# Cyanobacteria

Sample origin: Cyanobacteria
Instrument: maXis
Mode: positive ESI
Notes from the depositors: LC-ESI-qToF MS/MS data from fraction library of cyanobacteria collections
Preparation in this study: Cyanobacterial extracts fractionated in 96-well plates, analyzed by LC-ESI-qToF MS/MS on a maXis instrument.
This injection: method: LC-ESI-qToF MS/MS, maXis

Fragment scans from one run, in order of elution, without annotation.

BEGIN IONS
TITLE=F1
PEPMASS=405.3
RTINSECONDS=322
405.3 999
270.0 107
405.3 107
152.8 94
171.1 83
232.0 81
232.9 81
384.2 81
387.2 81
225.1 77
372.2 77
133.1 75
374.9 71
END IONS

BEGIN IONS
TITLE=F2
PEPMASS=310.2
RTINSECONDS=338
310.2 999
231.4 57
272.3 49
272.9 47
241.2 46
262.1 46
49.5 45
215.1 45
285.2 44
137.2 42
236.9 42
297.6 42
251.0 41
254.9 41
99.5 40
265.5 40
47.9 39
246.9 39
310.1 39
265.1 38
197.9 37
227.0 36
213.1 35
294.6 35
END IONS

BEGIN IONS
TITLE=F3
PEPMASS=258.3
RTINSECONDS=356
258.3 999
256.3 534
256.3 226
237.6 104
239.0 81
173.0 77
168.0 74
159.1 72
198.0 72
231.1 72
247.6 72
162.2 71
195.0 71
226.2 70
237.0 65
156.9 64
173.1 64
241.0 64
48.6 60
123.3 60
220.3 58
73.4 57
101.9 57
146.7 57
121.1 55
129.1 55
174.1 55
180.0 55
END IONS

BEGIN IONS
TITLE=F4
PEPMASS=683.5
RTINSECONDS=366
683.4 999
472.0 37
522.3 37
525.9 37
243.1 34
680.4 34
552.9 33
619.8 33
412.8 31
597.4 30
487.0 29
570.8 29
630.4 29
683.3 29
182.1 28
511.7 28
498.3 27
571.3 27
597.3 27
628.9 27
643.1 27
661.4 27
488.4 27
622.7 27
END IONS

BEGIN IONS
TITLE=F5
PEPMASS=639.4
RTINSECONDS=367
639.4 999
130.0 40
517.7 38
562.8 35
392.2 35
307.1 34
544.8 33
639.6 33
506.8 31
562.7 31
288.9 29
441.3 29
525.8 29
375.2 28
546.5 28
634.9 28
336.2 27
498.3 27
554.3 27
553.3 26
439.2 26
635.3 26
320.9 25
END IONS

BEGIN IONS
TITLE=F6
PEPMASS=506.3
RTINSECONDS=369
506.3 999
192.1 61
426.4 41
164.1 33
286.0 32
146.4 31
361.1 30
456.4 29
490.1 28
190.7 27
161.1 27
238.2 27
127.0 26
188.1 26
358.3 26
139.1 26
316.8 25
429.8 25
460.8 25
496.6 25
135.1 25
48.7 24
142.1 24
178.1 24
370.3 24
424.9 24
502.8 24
129.0 24
END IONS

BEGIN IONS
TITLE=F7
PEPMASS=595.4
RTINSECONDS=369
595.4 999
200.1 78
243.1 56
569.2 54
171.1 53
143.6 51
222.7 44
376.8 42
500.5 40
570.3 40
156.1 39
577.4 37
595.6 37
226.9 36
350.9 36
331.2 35
468.3 34
514.8 34
562.7 34
378.2 33
295.2 32
523.3 32
510.3 25
END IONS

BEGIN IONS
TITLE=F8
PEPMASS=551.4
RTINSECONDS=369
551.4 999
287.1 80
243.1 77
420.2 77
418.9 74
317.0 73
354.9 73
303.2 65
441.3 65
427.0 64
426.2 63
465.2 63
199.1 60
442.2 60
465.3 58
425.2 55
366.5 54
502.2 54
END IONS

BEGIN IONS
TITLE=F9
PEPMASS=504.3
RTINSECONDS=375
504.2 999
223.9 133
381.2 131
147.1 128
200.1 126
165.1 124
379.3 124
170.1 121
155.1 117
504.0 114
460.8 112
472.5 112
228.1 109
472.2 109
151.1 107
414.3 107
485.3 107
192.1 100
359.2 100
148.1 97
183.1 97
190.0 97
252.1 97
330.0 97
421.2 97
164.1 95
164.1 95
425.1 95
END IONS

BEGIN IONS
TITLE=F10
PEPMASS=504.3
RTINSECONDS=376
504.3 999
444.2 45
152.1 40
454.1 37
347.6 36
171.1 35
445.2 35
459.5 35
334.6 34
484.9 34
246.1 33
258.3 33
381.2 32
201.4 31
307.1 31
470.3 31
420.2 30
238.0 29
240.9 29
254.1 29
306.9 29
391.3 29
446.2 29
218.1 29
410.2 29
429.9 29
133.1 28
384.3 28
END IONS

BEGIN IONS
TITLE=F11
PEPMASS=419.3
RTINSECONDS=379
419.3 999
419.2 472
121.0 83
120.9 67
379.9 66
333.2 65
396.2 63
350.9 60
354.9 60
292.0 58
233.1 57
333.2 57
358.5 57
224.1 56
353.1 54
416.8 53
295.5 52
355.6 52
224.9 50
320.2 50
337.1 50
334.2 49
169.0 48
252.5 48
342.6 48
380.3 48
304.9 47
297.3 45
END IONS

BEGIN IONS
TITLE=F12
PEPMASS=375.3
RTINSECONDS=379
375.2 999
298.5 74
115.9 73
269.0 72
314.6 69
104.9 63
296.9 63
356.9 57
226.9 55
185.0 53
325.1 53
261.2 52
343.6 52
355.2 52
129.0 51
148.1 50
199.0 50
195.1 48
331.2 48
298.9 47
END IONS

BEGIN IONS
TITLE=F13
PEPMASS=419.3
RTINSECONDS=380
419.3 999
419.2 281
417.8 75
338.0 66
112.0 59
329.9 57
373.4 57
257.0 54
403.3 54
139.0 53
179.7 47
397.4 47
419.5 47
395.6 46
264.1 45
338.4 45
391.2 45
149.0 44
240.6 44
343.4 44
341.4 42
157.1 41
214.3 41
277.1 41
316.2 41
209.1 40
243.9 40
293.1 40
END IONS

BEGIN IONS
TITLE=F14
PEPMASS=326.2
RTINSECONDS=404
326.2 999
228.1 131
326.2 116
263.7 95
306.4 91
315.2 90
311.2 85
285.9 82
196.1 77
180.1 75
279.1 75
196.9 72
261.2 72
294.9 70
119.1 65
286.3 65
103.9 62
303.1 62
120.9 60
230.8 60
267.3 59
291.9 59
324.3 59
326.4 39
END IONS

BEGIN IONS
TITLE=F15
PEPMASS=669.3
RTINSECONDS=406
366.1 999
172.1 447
368.1 242
367.1 235
286.0 200
369.1 131
116.1 108
366.3 104
370.1 99
195.0 87
144.5 82
397.2 80
287.0 79
472.8 77
103.0 75
134.4 75
193.0 75
214.5 66
288.0 66
201.1 65
474.8 65
46.0 63
117.1 63
327.6 63
173.1 62
398.9 62
74.3 61
510.9 61
END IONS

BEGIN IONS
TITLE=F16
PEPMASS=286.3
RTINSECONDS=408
286.3 999
284.3 149
284.3 147
220.9 108
286.2 64
61.5 61
268.3 61
107.1 59
129.4 56
80.5 52
91.0 52
269.3 51
194.3 50
57.0 49
140.1 49
204.9 47
173.0 46
215.0 45
239.0 45
END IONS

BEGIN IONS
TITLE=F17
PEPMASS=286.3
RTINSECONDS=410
286.3 999
284.3 114
220.9 56
151.0 49
272.3 45
209.9 41
279.4 41
152.0 40
268.3 40
225.2 39
191.9 35
258.1 35
112.5 34
111.1 32
215.9 32
238.6 32
209.1 31
286.2 30
144.1 28
286.4 19
END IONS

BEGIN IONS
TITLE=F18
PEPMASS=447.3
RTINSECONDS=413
447.3 999
186.1 68
292.9 67
349.2 66
351.8 66
174.9 62
348.9 57
232.1 55
350.2 55
307.3 54
284.9 52
383.0 51
141.0 50
367.1 50
388.9 50
366.3 48
401.1 48
242.9 46
307.2 46
335.1 46
447.1 46
169.0 45
243.1 45
290.0 45
350.2 45
404.0 45
231.6 44
429.4 44
END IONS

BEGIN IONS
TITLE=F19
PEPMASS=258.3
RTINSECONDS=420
258.3 999
234.9 115
85.8 75
208.1 63
258.2 63
216.9 61
232.9 60
129.0 57
256.3 56
215.0 54
184.2 52
198.0 52
258.2 52
134.9 51
144.0 51
183.9 48
112.1 47
161.1 47
229.1 46
256.3 46
148.0 45
131.2 44
149.3 44
239.2 44
245.1 44
147.1 43
209.1 43
END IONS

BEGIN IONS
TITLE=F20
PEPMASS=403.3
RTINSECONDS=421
403.2 999
403.3 114
181.1 108
401.3 101
302.2 83
354.0 81
200.8 80
287.3 75
324.3 73
381.6 70
306.2 67
209.5 64
283.3 64
289.1 64
304.8 61
323.1 61
346.1 61
364.2 59
403.1 59
293.2 58
337.0 56
301.1 55
END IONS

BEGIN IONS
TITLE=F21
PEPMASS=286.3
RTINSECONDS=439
286.3 999
284.3 189
284.3 94
206.9 88
118.2 62
203.1 59
209.0 55
144.9 54
190.0 54
262.1 51
268.3 51
103.1 50
264.4 50
129.4 44
147.1 42
156.1 41
45.4 40
220.9 40
233.9 40
286.2 39
78.2 38
85.4 38
END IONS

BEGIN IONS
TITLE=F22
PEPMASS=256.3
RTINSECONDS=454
256.3 999
164.3 37
213.9 35
174.5 33
237.2 32
256.0 32
107.1 32
75.4 29
189.1 29
207.1 29
184.9 28
190.4 28
145.2 28
191.4 28
163.3 27
254.5 27
105.0 26
110.9 26
183.9 26
135.1 25
224.0 25
229.9 25
102.1 25
204.9 25
197.0 24
144.6 23
165.9 23
209.9 23
END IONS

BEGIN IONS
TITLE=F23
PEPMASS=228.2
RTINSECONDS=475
228.2 999
128.9 120
107.1 67
188.1 64
74.5 60
172.7 60
210.2 58
144.0 57
177.5 57
203.1 55
145.9 54
159.0 54
186.0 54
173.4 53
175.0 52
140.0 51
167.0 51
185.9 51
115.0 49
207.5 48
64.7 47
79.4 47
191.2 46
184.9 44
208.6 44
218.0 44
181.9 43
205.1 43
END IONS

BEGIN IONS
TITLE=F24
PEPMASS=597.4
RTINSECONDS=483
597.3 999
292.1 95
146.2 76
556.0 72
480.3 70
315.9 67
75.4 65
216.1 65
540.3 65
172.0 63
310.9 60
525.1 60
536.6 59
595.4 59
227.0 58
275.1 58
374.7 58
372.8 56
505.8 56
519.2 56
591.5 56
597.2 55
228.0 53
381.2 53
324.9 52
516.8 52
352.9 51
459.8 51
END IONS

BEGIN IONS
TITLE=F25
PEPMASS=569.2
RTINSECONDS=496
569.2 999
226.9 81
488.0 65
431.9 58
543.0 58
435.9 53
362.9 52
491.8 52
304.9 51
324.8 50
537.3 50
439.1 49
454.8 48
445.8 47
463.0 47
263.2 46
343.8 46
563.9 46
288.9 45
513.8 45
265.2 41
504.9 41
569.4 41
459.1 40
503.3 40
511.9 40
334.8 39
427.3 39
END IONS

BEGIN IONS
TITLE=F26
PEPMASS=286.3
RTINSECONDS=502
286.3 999
268.3 113
144.1 69
225.9 66
170.0 56
268.0 56
273.2 55
60.1 54
153.0 54
237.2 54
248.2 52
258.5 52
284.3 49
239.9 48
173.1 47
187.6 47
185.1 44
213.1 44
262.9 44
234.9 42
284.3 41
END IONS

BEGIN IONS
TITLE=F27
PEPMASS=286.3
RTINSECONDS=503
286.3 999
284.3 100
201.8 65
100.9 55
169.1 55
177.2 51
253.0 47
144.1 46
156.6 46
147.1 44
217.0 43
229.1 43
201.9 41
251.6 38
255.2 38
101.4 36
189.8 36
222.8 36
246.2 36
268.3 27
END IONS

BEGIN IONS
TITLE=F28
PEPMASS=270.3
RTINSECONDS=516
270.3 999
219.8 97
181.7 88
251.2 82
203.6 80
211.8 76
249.6 76
157.1 69
167.7 61
253.2 61
187.5 60
156.0 59
191.1 56
202.0 53
163.2 51
END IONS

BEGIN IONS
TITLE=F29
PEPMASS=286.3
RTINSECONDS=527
286.3 999
284.3 719
220.9 86
167.2 46
197.1 44
158.8 42
63.7 41
277.7 41
158.4 39
284.6 38
105.0 37
254.0 37
91.0 36
217.1 36
244.6 35
68.3 34
268.3 34
268.1 31
169.6 31
261.9 31
284.2 31
END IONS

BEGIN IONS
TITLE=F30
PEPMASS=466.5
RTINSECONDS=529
466.5 999
102.1 93
159.0 88
270.3 84
466.8 81
262.9 77
401.2 74
226.9 70
385.3 70
134.1 68
266.9 65
373.8 54
242.3 50
END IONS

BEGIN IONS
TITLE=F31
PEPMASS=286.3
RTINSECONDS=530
286.3 999
284.3 259
220.9 56
185.0 35
100.8 34
262.0 31
262.3 30
265.3 30
273.1 30
273.4 29
153.7 28
268.3 28
101.1 26
113.1 26
236.2 26
180.2 25
275.4 25
284.3 24
209.9 23
266.2 23
119.5 22
159.0 22
142.7 22
264.2 22
247.1 21
265.9 21
284.4 21
END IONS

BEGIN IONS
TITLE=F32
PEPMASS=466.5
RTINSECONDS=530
466.5 999
311.2 85
200.1 77
293.1 77
466.8 77
80.7 68
466.6 68
351.9 65
453.6 65
412.2 64
242.9 63
415.1 63
466.3 60
214.0 58
360.0 57
311.3 55
364.9 52
463.1 52
END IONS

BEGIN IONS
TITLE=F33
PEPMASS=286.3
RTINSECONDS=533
286.3 999
220.9 146
284.3 134
160.7 67
149.1 62
180.5 58
276.6 57
281.3 57
168.4 56
243.1 54
271.1 54
172.0 52
215.9 52
142.4 48
286.1 47
163.0 44
268.3 44
END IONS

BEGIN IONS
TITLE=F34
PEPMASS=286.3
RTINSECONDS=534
286.3 999
284.3 190
284.3 65
220.9 55
268.3 50
286.1 44
245.9 37
277.2 37
95.7 36
46.4 34
265.2 34
97.5 34
241.7 34
126.4 33
153.6 33
218.9 32
164.1 31
127.1 31
134.1 30
284.2 30
286.4 30
225.1 29
240.9 29
243.9 28
286.2 28
265.2 28
END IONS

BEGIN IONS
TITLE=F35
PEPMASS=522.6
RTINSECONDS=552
522.6 999
321.5 89
481.3 75
481.8 71
277.1 69
489.3 66
221.1 65
484.8 65
288.9 62
62.1 60
520.3 60
246.9 59
476.0 57
479.3 57
320.9 53
480.3 45
END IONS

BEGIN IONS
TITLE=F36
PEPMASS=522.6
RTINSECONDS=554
522.6 999
506.5 65
270.3 61
216.1 59
351.9 55
463.1 54
220.9 53
321.0 53
454.8 52
456.7 50
406.2 48
469.8 48
317.9 46
411.1 46
307.2 45
184.9 44
288.9 44
419.2 44
478.2 44
522.3 44
228.9 43
256.9 43
279.1 43
522.7 43
339.9 42
423.9 42
480.3 42
507.5 42
END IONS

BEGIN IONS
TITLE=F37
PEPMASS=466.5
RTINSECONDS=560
466.5 999
242.3 63
127.0 33
466.8 33
466.3 31
315.0 31
314.8 29
90.7 28
221.2 28
466.4 28
349.9 26
261.0 26
334.9 26
271.3 25
435.4 25
174.9 24
286.4 24
295.4 24
385.2 23
466.5 23
455.8 23
459.8 23
185.1 22
377.6 22
465.0 22
267.8 21
389.9 21
463.1 20
END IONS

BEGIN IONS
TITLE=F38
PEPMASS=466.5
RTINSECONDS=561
466.5 999
466.6 65
313.2 43
466.6 41
237.1 38
406.3 37
219.1 35
452.8 35
135.1 35
376.6 35
351.6 33
285.8 31
190.1 31
420.3 31
311.2 30
176.2 29
447.8 28
262.9 27
347.7 27
380.2 26
449.2 26
400.8 25
466.2 25
242.3 25
270.0 25
329.8 25
384.8 25
464.3 25
END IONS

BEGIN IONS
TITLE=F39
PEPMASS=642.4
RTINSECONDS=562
642.4 999
640.5 214
226.9 139
640.0 131
569.3 129
159.0 126
423.8 121
441.9 121
262.9 118
311.3 118
377.2 118
356.9 116
639.0 116
640.9 116
413.3 113
243.9 108
371.2 108
395.8 108
372.8 106
424.9 106
627.1 103
254.9 100
540.8 100
593.8 100
631.4 100
639.4 100
362.9 98
639.8 98
END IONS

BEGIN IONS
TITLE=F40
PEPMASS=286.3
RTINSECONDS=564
286.3 999
284.3 167
189.2 80
111.1 56
187.0 55
266.3 54
150.9 52
206.9 52
214.7 52
286.0 50
102.5 49
137.1 48
254.1 48
184.9 47
148.9 46
246.9 46
268.3 46
240.9 45
246.3 44
69.1 42
234.9 42
191.1 41
207.9 41
174.4 40
188.3 40
220.9 39
END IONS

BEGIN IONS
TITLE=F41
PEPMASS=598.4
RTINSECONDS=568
598.4 999
227.0 130
595.4 85
598.7 79
492.6 65
596.4 64
587.4 55
159.0 54
596.8 54
156.9 53
598.3 50
199.1 49
269.1 49
595.9 49
73.5 48
141.0 47
159.0 46
588.4 46
144.1 45
319.2 45
444.9 43
482.8 43
394.9 42
398.9 42
584.3 42
430.9 41
578.0 41
123.4 40
END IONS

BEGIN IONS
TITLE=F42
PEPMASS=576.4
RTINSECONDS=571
576.4 999
573.4 87
227.0 85
573.9 82
442.9 82
576.5 64
576.1 58
574.4 52
576.8 52
430.9 50
541.4 49
567.4 49
372.2 48
540.8 48
540.3 46
489.4 45
382.3 44
483.3 44
417.2 43
512.9 43
429.8 42
159.0 41
320.9 41
573.4 41
186.0 39
272.8 39
284.3 39
354.9 39
END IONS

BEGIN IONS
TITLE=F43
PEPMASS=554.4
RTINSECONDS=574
554.4 999
543.4 119
216.9 93
537.0 87
416.9 73
430.9 73
159.0 71
543.1 71
542.6 70
115.1 68
543.9 68
326.8 67
517.1 65
226.9 64
544.4 64
552.4 64
551.6 62
233.3 61
442.3 61
135.0 59
199.1 59
524.3 59
537.4 59
552.7 59
552.6 58
225.1 56
503.0 56
530.0 56
END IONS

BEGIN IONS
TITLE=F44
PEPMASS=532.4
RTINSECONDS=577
532.4 999
522.3 81
240.9 78
530.5 76
495.3 72
219.2 70
412.3 67
200.1 65
529.9 65
318.8 63
529.4 63
227.9 61
496.4 60
532.5 60
254.1 57
220.9 56
256.5 56
532.3 56
430.9 55
530.4 55
522.9 52
521.9 48
530.4 48
371.2 47
443.3 47
521.4 47
194.9 46
319.2 46
END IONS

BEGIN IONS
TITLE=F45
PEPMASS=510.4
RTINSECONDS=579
510.3 999
508.6 194
306.9 179
363.8 148
510.6 130
228.2 118
243.2 114
288.9 114
499.3 110
317.2 101
257.2 94
387.2 92
264.2 89
358.3 89
508.5 87
154.2 85
174.9 85
262.9 85
375.9 85
133.0 83
385.4 80
471.8 80
508.6 80
309.9 78
227.0 54
END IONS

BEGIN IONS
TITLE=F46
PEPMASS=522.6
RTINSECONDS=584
522.6 999
488.3 97
320.9 70
184.9 54
488.8 54
270.3 53
321.9 53
520.5 53
501.3 52
520.6 50
338.0 49
368.3 49
336.9 47
519.8 47
522.8 47
57.5 46
388.8 46
234.9 45
270.3 45
318.9 44
488.1 43
337.9 42
396.9 42
456.9 41
476.2 40
413.2 30
END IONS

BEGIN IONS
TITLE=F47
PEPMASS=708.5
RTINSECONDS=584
708.4 999
493.3 359
413.3 338
519.3 318
227.0 158
414.3 131
219.1 112
520.3 112
705.4 108
494.3 106
232.5 102
339.3 102
493.4 96
495.3 96
466.5 93
706.0 93
460.8 91
534.3 91
329.2 89
702.7 87
287.1 83
302.1 83
552.8 83
135.0 79
408.3 79
448.8 79
87.2 77
315.9 77
END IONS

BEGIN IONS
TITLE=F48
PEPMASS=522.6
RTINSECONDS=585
522.6 999
320.9 65
520.5 65
510.1 57
457.8 56
488.3 55
159.0 54
492.7 54
184.9 51
223.1 51
270.3 51
488.8 51
258.4 50
212.2 49
496.3 49
520.3 49
222.9 48
415.3 48
522.5 48
430.9 47
513.0 47
519.3 46
514.8 44
262.9 42
522.4 42
306.9 34
END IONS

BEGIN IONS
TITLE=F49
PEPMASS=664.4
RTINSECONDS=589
664.4 999
227.0 188
362.9 147
475.3 142
379.9 123
449.3 123
476.3 118
298.9 105
526.8 101
228.0 96
403.2 94
662.5 90
235.1 88
284.3 87
265.1 85
462.8 83
471.3 81
599.7 81
247.1 79
299.9 76
497.8 76
583.3 76
661.4 76
200.1 74
303.1 74
134.6 72
252.9 72
275.1 72
END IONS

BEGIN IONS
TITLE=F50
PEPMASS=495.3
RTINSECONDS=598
495.3 999
227.0 136
492.5 85
159.0 70
495.6 47
228.1 42
475.3 39
226.2 39
352.2 36
413.3 35
433.0 35
474.4 35
455.3 34
177.0 34
282.3 33
363.0 33
459.4 31
493.2 31
59.6 30
349.3 30
358.9 30
245.5 30
288.9 30
308.8 30
346.8 30
379.9 30
115.1 29
231.5 29
END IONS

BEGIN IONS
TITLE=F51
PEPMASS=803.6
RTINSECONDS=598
413.3 999
414.3 325
301.1 110
415.3 90
302.1 51
410.5 37
189.0 25
378.1 22
411.5 22
END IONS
